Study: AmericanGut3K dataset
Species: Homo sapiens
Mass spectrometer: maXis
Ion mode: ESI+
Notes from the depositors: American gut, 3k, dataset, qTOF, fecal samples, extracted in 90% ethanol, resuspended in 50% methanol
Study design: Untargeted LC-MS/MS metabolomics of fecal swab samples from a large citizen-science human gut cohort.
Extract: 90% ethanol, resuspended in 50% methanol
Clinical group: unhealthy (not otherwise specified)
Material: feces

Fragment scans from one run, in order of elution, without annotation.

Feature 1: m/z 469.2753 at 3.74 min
80.0585   13%
81.0644   8%
89.0612   41%
102.0666   20%
124.0826   8%
133.0856   92%
135.0949   9%
144.0752   8%
166.0901   43%
177.1133   39%
188.1022   11%
196.0581   8%
199.1286   17%
210.1156   20%
215.1287   100%
216.1234   8%
221.1341   15%
232.1372   21%
265.1686   8%
276.1547   8%
277.1007   10%
303.1824   17%
327.2323   9%
435.2114   10%
435.2526   24%
453.2699   10%
467.2527   13%
467.5723   9%

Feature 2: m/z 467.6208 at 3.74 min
80.0559   8%
87.0427   15%
89.0581   67%
102.0656   36%
121.0883   11%
124.0826   17%
133.0854   100%
146.0948   9%
164.1085   10%
166.0905   24%
177.1124   66%
179.1119   8%
179.1305   8%
188.0995   25%
189.0419   11%
210.1135   22%
215.1272   64%
216.1100   10%
228.0983   9%
232.1296   36%
254.0611   13%
258.1501   8%
259.1618   29%
270.1619   11%
303.1762   24%
315.1867   10%
373.1874   11%
416.9965   9%

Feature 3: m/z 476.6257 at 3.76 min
80.0539   10%
87.0436   5%
89.0587   100%
90.0588   7%
102.0670   37%
107.0719   6%
124.0805   32%
133.0840   94%
134.0926   7%
146.0927   13%
155.1006   33%
164.1039   9%
175.1000   10%
177.1101   60%
199.1244   13%
210.1181   8%
221.1378   16%
222.1417   7%
243.1364   4%
290.1303   5%
466.3136   5%

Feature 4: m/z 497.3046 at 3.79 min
89.0598   63%
102.0679   25%
111.0725   11%
133.0847   100%
144.0773   14%
155.0994   10%
168.1085   19%
176.9846   12%
177.1125   41%
213.7803   10%
215.1269   60%
216.1285   13%
221.1384   16%
230.0726   10%
232.1345   18%
243.1562   20%
259.1530   23%
265.1661   17%
283.1428   10%
301.1858   10%
347.1966   10%
357.8681   13%
375.2061   11%
391.2228   15%
393.2122   11%
479.2549   12%
479.3013   16%
494.2616   10%

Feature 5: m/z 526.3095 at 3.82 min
87.0456   18%
89.0589   85%
124.0847   16%
133.0852   100%
134.0876   11%
146.0974   12%
166.0907   22%
177.1126   73%
188.0656   14%
188.1040   42%
199.1231   19%
210.1197   27%
213.7918   22%
215.1306   18%
217.1033   10%
225.7752   11%
230.1611   12%
232.1282   11%
243.1523   27%
249.1837   11%
262.1244   10%
265.1628   25%
276.1523   16%
279.8192   11%
294.7941   10%
323.0495   14%
335.6552   10%
513.6158   10%

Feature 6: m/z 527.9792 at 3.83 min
80.0525   9%
87.0408   12%
89.0603   68%
102.0644   18%
133.0851   100%
144.0789   13%
146.0910   31%
155.1024   18%
168.1119   10%
175.0983   15%
177.1096   58%
178.1135   11%
188.1030   34%
209.1082   13%
210.1163   22%
215.1262   33%
221.1354   17%
229.1408   10%
232.1339   10%
254.1403   9%
259.0945   10%
265.1649   10%
347.1680   11%
364.2061   10%
394.2162   10%
481.2611   11%
525.9582   13%
526.2672   11%

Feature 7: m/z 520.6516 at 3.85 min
80.0554   12%
89.0595   100%
102.0684   31%
124.0826   27%
131.0652   9%
133.0853   90%
145.0799   10%
155.1000   37%
161.1157   18%
164.1003   10%
168.1092   13%
177.1140   19%
179.9318   10%
199.1247   25%
243.1499   10%
254.1399   11%
265.1599   16%
276.1601   9%
283.1707   11%
327.2103   12%
394.7327   9%
437.2409   12%
471.9843   11%
474.1023   12%
476.1880   11%
494.8938   18%
505.9426   17%
518.2892   13%

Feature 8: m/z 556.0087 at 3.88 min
87.0439   14%
89.0584   66%
90.0635   21%
122.0640   10%
124.0785   16%
133.0845   100%
144.0777   17%
166.0917   14%
167.0869   15%
173.0756   12%
177.1125   63%
188.1042   25%
197.0464   14%
197.1095   13%
199.1249   19%
215.1322   14%
221.1488   12%
224.0986   12%
232.1238   13%
259.1522   11%
266.1758   11%
276.1352   13%
347.1997   10%
437.2416   10%
456.9688   11%
522.2136   12%
535.6375   10%
539.2579   10%

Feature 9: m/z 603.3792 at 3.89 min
87.0409   10%
89.0581   15%
133.0832   10%
177.1118   12%
179.1100   9%
180.0970   8%
215.1272   100%
216.1332   25%
230.1579   10%
241.1394   8%
259.1584   17%
281.0907   16%
289.1545   9%
329.2043   9%
347.2025   14%
348.2108   9%
372.1639   10%
435.2354   12%
462.6951   9%
479.2851   20%
559.0368   15%
561.2487   8%
567.3371   36%
568.3320   8%
573.2603   9%
585.3517   16%
586.3463   28%
603.3796   24%

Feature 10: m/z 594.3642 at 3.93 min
80.0531   11%
87.0425   14%
89.0581   64%
102.0693   27%
131.0656   8%
133.0854   100%
134.0898   14%
157.0872   11%
166.0866   12%
168.1063   12%
175.0728   10%
177.1113   89%
192.1043   9%
199.1268   14%
221.1427   37%
221.1906   8%
232.1298   16%
236.1452   9%
250.9620   9%
285.1696   8%
293.1559   8%
295.1964   8%
342.1992   10%
359.7619   9%
374.9690   10%
413.0879   10%
586.9994   13%
592.3340   12%

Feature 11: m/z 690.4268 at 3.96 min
89.0612   7%
125.0940   5%
133.0851   11%
177.1107   5%
191.0438   5%
193.0898   5%
197.1201   7%
213.1542   7%
215.1275   100%
216.1310   15%
241.1466   4%
259.1509   9%
265.1788   5%
268.1929   4%
285.1710   7%
303.1773   19%
333.0148   4%
347.2034   7%
352.8217   7%
434.1850   5%
491.2709   5%
513.1181   4%
631.0217   5%
647.0027   7%
655.3983   5%
673.3938   10%
674.4077   16%
690.4312   70%

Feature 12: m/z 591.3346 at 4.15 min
87.0394   12%
89.0578   18%
95.0820   6%
115.0780   8%
133.0874   11%
144.0716   10%
155.1042   9%
164.9821   8%
177.1069   13%
199.1293   15%
213.1427   8%
221.1462   9%
248.9680   6%
288.8253   9%
294.0894   7%
299.1434   8%
301.0065   6%
323.2788   9%
340.2207   8%
416.2632   6%
462.8037   7%
466.2306   21%
470.9349   8%
472.0415   6%
532.5194   6%
535.0456   10%
589.3088   17%
591.3300   100%

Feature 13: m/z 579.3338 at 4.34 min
80.0563   3%
89.0575   2%
118.0954   2%
125.0578   3%
136.9189   3%
144.1004   3%
148.9514   3%
155.0997   2%
177.1043   2%
187.1030   3%
214.7864   3%
221.1452   3%
233.9532   2%
249.0406   2%
293.0435   2%
295.1530   2%
296.1590   2%
326.1367   2%
326.9133   2%
346.7642   2%
380.9942   2%
451.1723   2%
473.9516   3%
477.3080   3%
518.3077   2%
532.0166   3%
560.1949   2%
579.3350   100%

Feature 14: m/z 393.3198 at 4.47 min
101.0572   15%
123.1120   10%
147.1122   10%
161.1293   13%
167.1068   9%
171.1196   10%
179.1112   9%
201.1673   11%
203.1800   9%
219.1498   11%
222.1579   10%
229.1950   15%
241.2038   13%
260.0746   15%
261.1932   16%
262.1581   11%
270.0229   9%
271.1221   10%
301.2234   9%
311.2739   15%
352.8911   11%
356.2500   9%
357.2816   29%
358.2885   27%
370.0697   11%
374.3068   100%
375.3083   20%
393.3184   11%

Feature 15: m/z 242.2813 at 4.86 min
99.1156   11%
135.1186   14%
141.1268   6%
142.0767   5%
147.0861   5%
154.9372   7%
177.1595   12%
181.1481   6%
183.0613   8%
183.9382   10%
197.1443   7%
231.0762   7%
242.2839   100%

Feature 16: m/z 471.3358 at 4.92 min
133.0850   4%
171.1373   100%
172.1418   11%
453.3050   15%
454.3053   4%

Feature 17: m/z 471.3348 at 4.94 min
133.0862   7%
171.1379   100%
172.1412   11%
453.3042   18%
454.3104   5%
471.3355   8%

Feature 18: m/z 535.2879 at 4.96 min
87.0422   4%
105.0703   4%
129.0510   5%
154.9946   4%
159.0904   5%
163.0273   5%
171.1374   4%
175.1085   5%
177.1234   3%
199.1304   4%
256.9577   3%
265.0188   3%
277.1013   4%
283.1852   3%
290.1600   7%
309.1385   4%
365.1483   6%
386.9526   4%
467.8811   5%
469.7444   6%
471.1398   4%
479.1855   4%
490.6912   6%
495.1204   4%
495.2972   4%
532.2861   5%
533.2922   83%
535.2883   100%

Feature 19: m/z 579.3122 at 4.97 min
102.0699   3%
119.0471   2%
170.1931   4%
171.1393   3%
188.1098   4%
198.0866   3%
224.9950   2%
240.9034   2%
268.1482   2%
268.3139   2%
273.0113   4%
297.2365   2%
373.0403   3%
401.2896   7%
410.1786   3%
428.0922   2%
433.2119   3%
457.1865   3%
465.3265   3%
478.3468   3%
483.2932   6%
535.2786   3%
541.1060   3%
543.1535   3%
547.1359   3%
576.3273   6%
577.3222   23%
579.3141   100%

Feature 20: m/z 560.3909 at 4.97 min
89.0584   7%
133.0852   7%
171.1377   100%
172.1410   11%
541.3580   16%
542.3598   5%
558.3837   32%

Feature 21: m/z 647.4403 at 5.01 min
89.0591   9%
133.0858   10%
171.1373   100%
172.1402   10%
507.2746   4%
629.4141   9%
630.4139   5%
647.4401   20%

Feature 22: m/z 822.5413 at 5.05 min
89.0583   12%
133.0840   11%
171.1372   100%
172.1457   7%
177.1182   5%
215.1640   7%
401.2082   4%
700.3420   4%
805.5148   5%
806.5401   4%
818.0226   4%
822.5482   69%

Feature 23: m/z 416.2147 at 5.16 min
119.0848   100%
120.0882   11%
135.0798   14%

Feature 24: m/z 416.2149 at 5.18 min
119.0849   100%
120.0883   13%
135.0799   14%

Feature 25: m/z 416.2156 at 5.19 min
119.0847   100%
120.0869   10%
135.0796   13%

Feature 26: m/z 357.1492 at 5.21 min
121.1011   15%
164.0410   9%
207.0902   8%
235.2035   5%
262.9835   7%
266.0815   8%
283.1746   5%
290.8900   5%
295.1962   6%
314.1855   6%
315.1815   4%
333.1887   6%
355.1787   4%
355.2544   9%
357.1479   100%

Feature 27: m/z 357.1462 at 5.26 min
81.0693   9%
109.0624   9%
113.0943   7%
126.1049   12%
179.1081   8%
213.1626   8%
225.1039   6%
297.1868   5%
315.1919   10%
321.2528   9%
331.1869   8%
333.1891   7%
337.2283   12%
357.1508   100%

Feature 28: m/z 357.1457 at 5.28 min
96.0852   4%
143.0469   4%
184.1237   6%
265.1374   4%
289.1535   5%
304.2685   4%
309.7963   6%
310.1250   6%
311.1502   6%
313.1855   4%
314.1457   5%
315.1811   5%
316.1699   8%
317.1454   5%
323.2184   4%
327.2975   7%
333.1870   8%
338.2060   6%
350.8775   4%
355.2075   4%
355.2447   13%
357.1428   100%

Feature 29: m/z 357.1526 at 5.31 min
133.0631   100%
134.0712   74%
149.0546   54%
203.1063   36%
217.1993   44%
251.1983   46%
253.0389   70%
266.1979   32%
288.9166   44%
299.1356   50%
299.2548   64%
314.1854   94%
315.1753   48%
316.1785   44%
332.2011   40%
341.2411   58%

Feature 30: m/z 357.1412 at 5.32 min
104.0749   60%
121.0992   67%
161.0031   64%
161.1342   71%
168.0512   56%
171.0122   53%
192.9832   87%
201.1026   100%
247.0324   56%
263.2349   56%
275.1203   64%
297.0064   36%
302.1709   76%
331.1954   36%
339.2056   42%
355.2795   40%
355.3123   44%

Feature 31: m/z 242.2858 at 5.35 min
173.0978   13%
242.2833   100%

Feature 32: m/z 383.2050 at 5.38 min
110.0568   7%
115.9536   6%
121.1071   11%
123.1185   8%
125.0996   17%
127.1148   8%
131.0876   9%
153.0879   8%
173.9807   10%
181.1015   5%
185.1180   8%
199.0458   8%
203.1818   7%
263.1547   6%
267.1163   7%
267.1523   8%
311.9651   7%
323.1782   20%
365.2812   8%
381.1909   8%
381.2284   17%
383.2048   100%

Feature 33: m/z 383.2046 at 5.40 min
103.0765   8%
105.0320   8%
119.0889   13%
139.0762   5%
187.0389   5%
205.1613   10%
229.1194   5%
263.1656   8%
289.0845   5%
302.1538   6%
323.1868   9%
327.2116   6%
365.2211   8%
381.2401   10%
381.2758   5%
383.2020   100%

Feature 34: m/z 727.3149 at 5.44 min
83.0835   9%
119.0862   15%
125.0943   16%
133.0991   12%
143.0839   8%
197.1345   12%
207.1389   10%
225.1617   15%
285.1870   14%
366.2039   7%
368.2344   9%
425.2348   9%
487.2283   15%
547.2549   11%
606.3957   8%
607.2666   25%
614.3225   9%
647.3030   12%
655.3842   9%
665.3107   19%
666.3120   15%
667.2965   47%
685.5713   8%
703.3006   10%
721.3066   11%
724.5195   9%
725.3400   65%
727.3206   100%

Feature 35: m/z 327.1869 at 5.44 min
171.0096   58%
181.1021   100%
185.0295   74%
214.8430   71%
265.1848   55%
283.0414   81%
285.1265   71%
309.0161   77%
325.1761   94%

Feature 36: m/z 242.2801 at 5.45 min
85.0996   100%
91.0646   36%
156.9646   62%
208.0838   50%
225.1478   48%

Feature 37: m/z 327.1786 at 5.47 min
89.0602   56%
91.0524   100%
106.0727   98%
107.0229   71%
121.1025   47%
123.0778   44%
139.1094   49%
162.1304   51%
191.0562   60%
209.1502   49%
242.1392   76%
267.1917   42%
271.1362   36%
314.6968   56%
325.1969   73%

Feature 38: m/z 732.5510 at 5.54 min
108.0827   21%
117.0900   60%
130.8428   21%
131.0677   30%
163.1092   22%
170.1052   28%
185.1336   27%
289.1670   22%
297.1786   48%
300.9439   34%
303.1489   24%
313.2183   30%
317.2481   25%
389.2571   30%
431.2010   22%
494.2777   22%
597.3793   32%
610.3344   32%
675.0589   23%
695.3710   22%
698.3370   54%
701.7568   23%
707.1240   23%
714.3712   28%
715.5244   26%
716.5654   28%
730.7841   23%
732.5566   100%

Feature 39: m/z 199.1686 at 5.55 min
85.0992   10%
137.1312   5%
146.9590   7%
156.1780   5%
157.1805   4%
179.0016   9%
199.1662   100%

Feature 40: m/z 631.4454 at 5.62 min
89.0589   5%
133.0856   6%
199.1690   100%
200.1731   9%
613.4156   11%
631.4492   16%

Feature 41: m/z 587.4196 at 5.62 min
133.0856   5%
199.1692   100%
200.1718   12%
569.3916   14%
570.3947   5%
587.4215   10%

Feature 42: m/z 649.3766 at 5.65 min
87.0446   4%
134.1012   2%
145.0998   2%
181.0240   3%
185.1246   2%
189.0508   2%
192.0441   4%
199.1713   3%
209.1340   2%
243.1973   2%
279.2081   2%
287.2039   3%
327.1972   2%
333.2389   2%
337.2303   2%
345.1989   3%
347.2127   2%
407.1884   4%
473.2781   4%
573.6096   2%
590.2715   3%
591.3674   8%
592.3799   3%
626.0653   2%
635.5069   3%
646.4340   3%
647.4294   6%
649.3811   100%

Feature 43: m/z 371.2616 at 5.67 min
109.0969   21%
121.0644   100%
135.1127   16%
149.0943   10%
185.0208   15%
187.0305   15%
217.1513   20%
229.0907   25%
245.2312   12%
271.1567   11%
273.8264   10%
276.2741   19%
327.2104   32%
328.2005   28%
329.1966   21%
335.2329   30%
336.3677   23%
337.2769   20%
339.0102   17%
353.2552   20%
358.0550   19%
369.2240   14%

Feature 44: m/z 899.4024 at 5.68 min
155.0618   9%
169.0993   9%
181.1035   9%
197.1294   13%
233.0694   16%
253.0872   10%
260.1608   14%
337.2067   11%
379.3378   8%
383.2852   8%
397.2346   13%
477.2538   11%
588.2086   10%
637.3450   8%
655.2029   10%
767.0008   8%
809.9970   8%
825.5635   11%
835.2882   9%
839.3046   10%
839.3712   24%
840.3763   20%
896.3519   9%
896.4053   9%
896.4755   9%
897.3999   45%
897.5469   10%
899.3906   100%

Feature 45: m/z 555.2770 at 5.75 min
117.0718   9%
159.1140   8%
163.0723   10%
177.1135   10%
177.1262   14%
248.1632   11%
259.1256   8%
311.1519   13%
349.0445   9%
373.2028   10%
396.9502   11%
403.2304   20%
409.3487   10%
418.3787   8%
458.4139   10%
463.1903   12%
493.1461   9%
493.2831   11%
495.2589   43%
496.2574   9%
498.6866   10%
513.1232   9%
513.7784   15%
515.5052   10%
552.3210   9%
553.2784   19%
553.3123   34%
555.2840   100%

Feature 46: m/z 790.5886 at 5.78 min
117.0934   69%
134.1019   29%
169.0309   23%
175.1301   24%
176.1374   56%
199.1705   23%
288.1749   26%
352.2408   27%
353.2548   26%
369.0810   33%
406.4622   31%
410.1174   25%
415.1884   39%
464.5356   24%
476.2288   25%
507.1023   29%
591.7814   25%
614.9420   28%
663.8990   26%
693.4684   72%
694.4578   25%
694.4974   29%
732.2775   32%
745.3318   30%
774.5712   27%
787.4380   30%
788.4343   37%
790.5978   100%

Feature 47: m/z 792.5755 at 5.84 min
89.0607   41%
91.0530   16%
117.0909   56%
133.0828   21%
175.1314   19%
185.1310   15%
187.1425   15%
221.1245   18%
223.2024   19%
248.2049   22%
319.2233   14%
455.9930   18%
544.3298   16%
582.8601   22%
594.3388   15%
608.8853   18%
693.4773   22%
716.4650   20%
719.3831   16%
720.4880   16%
737.3798   17%
769.1191   16%
773.5736   25%
774.6024   18%
790.0549   15%
790.5912   57%
790.9462   19%
792.5724   100%

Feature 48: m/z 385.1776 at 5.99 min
121.0747   7%
133.0639   5%
135.1199   3%
163.1124   5%
233.0569   4%
265.2483   3%
325.2246   4%
342.2158   7%
360.2257   4%
361.8575   4%
367.3303   3%
383.2702   5%
385.1782   100%

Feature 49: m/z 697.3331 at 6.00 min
87.0412   6%
93.0743   6%
147.0779   7%
151.0745   6%
155.1029   6%
177.1114   6%
199.1445   5%
201.1634   6%
228.1915   5%
255.2095   9%
397.2331   6%
457.2535   22%
515.2908   9%
517.2642   10%
518.2872   8%
519.2800   6%
575.2946   10%
576.3182   9%
577.3024   10%
613.3563   7%
635.3368   18%
636.3419   8%
637.3171   14%
637.3731   7%
638.3248   12%
695.1133   6%
695.3625   62%
697.3420   100%

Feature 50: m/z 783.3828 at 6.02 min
113.0608   9%
177.1139   11%
221.1500   10%
229.1386   16%
247.0560   11%
253.1117   9%
269.1941   10%
350.2927   12%
357.2831   9%
425.2518   9%
479.2839   10%
479.7947   9%
482.3055   11%
533.2878   11%
541.3254   17%
588.3276   10%
662.3602   13%
721.3478   33%
722.3765   27%
723.3602   45%
724.3368   10%
779.4132   12%
780.3841   11%
780.4705   12%
780.5319   10%
781.3898   47%
781.5508   16%
783.3800   100%

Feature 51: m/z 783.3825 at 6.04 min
157.1011   9%
168.0948   8%
173.1349   8%
200.1511   7%
277.1653   10%
281.2272   9%
282.2236   13%
291.2188   8%
330.2550   7%
368.2528   8%
385.1822   8%
419.2578   11%
482.3068   9%
483.2772   10%
541.3112   7%
543.3088   12%
545.3001   9%
601.3229   10%
602.3379   9%
661.3615   15%
663.3463   17%
721.3932   10%
723.3436   14%
724.4000   8%
779.3922   9%
780.3641   10%
781.4059   61%
783.3785   100%
